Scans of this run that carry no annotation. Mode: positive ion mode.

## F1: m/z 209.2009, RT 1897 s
148.9954 100
191.0154 75
166.9321 56
182.1378 37
139.1124 30
100.0941 9
153.1281 7
152.0872 3

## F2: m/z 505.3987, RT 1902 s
505.4030 100
496.8220 63
487.4207 38
447.2341 36
497.4225 35
446.1689 22
420.1333 21
420.9022 17
445.1774 16
253.0948 15
488.4492 14
387.0849 13
469.2398 13
388.9998 12
363.2658 12
423.0292 9
417.3489 9
463.8346 8
364.8629 7
384.3419 6
269.0070 6
361.2798 6
486.6987 5
462.6978 5
353.0959 5
226.8936 5
411.2846 5
410.4045 5

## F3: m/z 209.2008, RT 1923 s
148.9748 100
191.0182 84
167.0363 51
139.1711 23
166.2023 4
153.1615 3
189.9177 3

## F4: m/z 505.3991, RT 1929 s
497.0303 100
487.3367 49
447.1784 33
488.3977 28
387.0463 16
445.2104 15
421.0073 15
420.2036 14
448.0137 13
431.3947 12
389.2617 9
365.0243 9
393.2399 8
444.3654 8
371.1321 8
253.0424 8
429.1788 8
384.2418 8
332.2875 8
463.0374 7
469.9704 7
300.8058 7
445.8241 6
460.9498 6
381.3439 6
437.8254 6
418.7649 6
359.2296 6

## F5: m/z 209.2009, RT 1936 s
149.0020 100
191.0084 81
167.0111 44
182.1665 33
100.0906 7
153.1826 6

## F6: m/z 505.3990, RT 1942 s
497.0184 100
487.4021 97
447.2216 56
419.8545 52
488.4184 48
445.1966 45
384.7004 22
387.3050 19
463.1904 18
446.2184 17
469.4402 16
253.2328 15
421.0441 13
447.9584 13
436.9513 12
329.1366 12
423.0139 11
369.1186 11
388.0052 10
333.3017 10
210.9457 10
454.9752 9
462.3080 9
389.1138 9
385.6625 9
438.2531 8
473.3878 8
405.1968 7

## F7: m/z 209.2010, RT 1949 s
148.9760 100
190.9850 92
167.0161 49
182.1554 35
139.0708 29
100.1105 10
153.1179 4
166.1006 4
152.1419 3

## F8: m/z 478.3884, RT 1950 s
167.9934 100
95.0850 10
150.9293 7
460.2296 7
460.2786 7
327.9265 6
201.8045 6
337.7881 6
310.8511 6

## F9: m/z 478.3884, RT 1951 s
460.1975 100
461.2159 46
433.4077 33
418.1185 23
419.1054 22
421.0718 18
446.1895 14
420.0657 14
362.9681 13
392.8960 13
391.0964 11
397.1184 11
383.0627 10
447.3944 10
411.1343 9
469.7255 9
410.0809 8
168.0440 8
434.1414 8
293.2396 7
309.1415 6
449.1029 6
235.1068 6
393.8792 6
442.2712 6
407.3967 5
335.1465 5
438.0823 5

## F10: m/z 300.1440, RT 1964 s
245.1261 100
282.1181 79
222.8240 52
97.9410 50
115.1108 46
240.2053 36
156.0986 29
283.0275 20
200.0970 20
232.0206 16
199.1121 15
240.8635 13

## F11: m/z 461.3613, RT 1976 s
289.0860 100
303.0410 90
141.0982 84
155.0468 69
99.0411 46
307.1595 41
85.0686 41
321.1372 39
443.2450 15
148.9706 14
403.1922 12
83.1164 10
401.1104 9
113.1258 7
375.6618 6
287.8831 5
444.1788 5
301.0381 4
97.0911 4
378.6884 4
342.9558 4
402.4403 4
452.9152 3
344.9651 3
167.0268 3
404.1231 3
425.1930 2
341.2174 2

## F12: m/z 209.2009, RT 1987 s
149.0128 100
191.0038 81
166.9984 48
182.1824 28
139.0887 24
166.1696 5
153.1593 4

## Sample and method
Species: Homo sapiens
Sample: method: LC-MS positive mode, Orbitrap Velos, CSH column; extract: modified Folch chloroform/methanol; material: plasma
Title: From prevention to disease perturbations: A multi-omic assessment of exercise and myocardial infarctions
